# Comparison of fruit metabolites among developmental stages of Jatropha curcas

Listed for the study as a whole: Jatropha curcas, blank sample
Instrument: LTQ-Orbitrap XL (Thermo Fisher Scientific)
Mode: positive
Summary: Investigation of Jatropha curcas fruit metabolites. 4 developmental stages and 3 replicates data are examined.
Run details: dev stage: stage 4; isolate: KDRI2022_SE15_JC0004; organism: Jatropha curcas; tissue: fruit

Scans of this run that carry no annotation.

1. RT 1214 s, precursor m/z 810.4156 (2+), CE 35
m/z (Th): 665.865 666.520 680.393 722.813 736.757 737.469 788.222 788.926 802.392 1066.439 1164.388 1165.391 1166.447 1222.611
I(rel): 0.07 0.12 0.66 0.15 1.00 0.29 0.14 0.09 0.58 0.08 0.10 0.17 0.07 0.11

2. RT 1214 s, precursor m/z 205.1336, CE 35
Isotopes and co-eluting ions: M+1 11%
m/z (Th): 188.162 189.117
I(rel): 1.00 0.08

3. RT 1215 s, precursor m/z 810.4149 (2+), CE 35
m/z (Th): 665.834 666.557 680.047 681.022 722.650 736.360 737.045 788.064 793.143 801.742 1065.374 1164.464 1165.485 1221.465
I(rel): 0.13 0.13 0.77 0.14 0.20 1.00 0.76 0.24 0.09 0.21 0.13 0.28 0.18 0.12

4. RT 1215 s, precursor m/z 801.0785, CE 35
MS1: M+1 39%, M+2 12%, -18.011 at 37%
m/z (Th): 247.081 259.159 273.093 275.190 277.118 302.996 318.992 321.112 337.041 338.097 339.037 463.065 465.153 783.103
I(rel): 0.07 0.05 0.06 0.20 0.07 0.16 0.10 0.13 1.00 0.11 0.37 0.08 0.08 0.10

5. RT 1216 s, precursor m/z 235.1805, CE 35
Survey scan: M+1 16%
m/z (Th): 86.059 87.049 151.141 166.174
I(rel): 1.00 0.52 0.01 0.11

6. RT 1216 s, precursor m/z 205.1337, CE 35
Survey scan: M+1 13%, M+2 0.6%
m/z (Th): 188.118 189.141
I(rel): 1.00 0.09

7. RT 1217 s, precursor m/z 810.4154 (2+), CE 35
m/z (Th): 665.865 666.657 679.795 680.577 722.391 723.100 736.361 737.104 787.847 802.101 1065.426 1164.436 1165.544 1221.558
I(rel): 0.13 0.15 0.44 0.59 0.15 0.15 1.00 0.92 0.15 0.15 0.12 0.30 0.22 0.15

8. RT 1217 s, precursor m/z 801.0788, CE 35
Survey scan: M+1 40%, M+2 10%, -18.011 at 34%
m/z (Th): 247.071 273.044 275.094 277.025 302.992 319.016 321.017 337.051 338.039 339.004 445.019 463.042 465.104 783.035
I(rel): 0.06 0.08 0.22 0.06 0.14 0.12 0.13 1.00 0.10 0.33 0.05 0.07 0.08 0.11

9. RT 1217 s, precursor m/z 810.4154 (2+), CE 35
m/z (Th): 666.356 679.876 680.493 722.762 736.773 737.575 788.544 802.367 1065.450 1066.423 1164.372 1165.465 1166.618 1222.505
I(rel): 0.22 0.19 0.65 0.16 1.00 0.43 0.21 0.82 0.08 0.10 0.10 0.31 0.10 0.15

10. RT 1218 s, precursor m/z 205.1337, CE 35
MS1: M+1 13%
m/z (Th): 188.098 189.111
I(rel): 1.00 0.11

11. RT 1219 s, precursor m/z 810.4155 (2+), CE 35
m/z (Th): 666.105 679.828 680.444 681.064 722.279 723.066 736.342 737.038 788.132 801.708 1065.425 1164.397 1165.466 1221.485
I(rel): 0.20 0.54 0.35 0.14 0.11 0.11 1.00 0.86 0.28 0.19 0.14 0.30 0.16 0.11

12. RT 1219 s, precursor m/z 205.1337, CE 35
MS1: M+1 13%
m/z (Th): 188.080 189.117
I(rel): 1.00 0.13
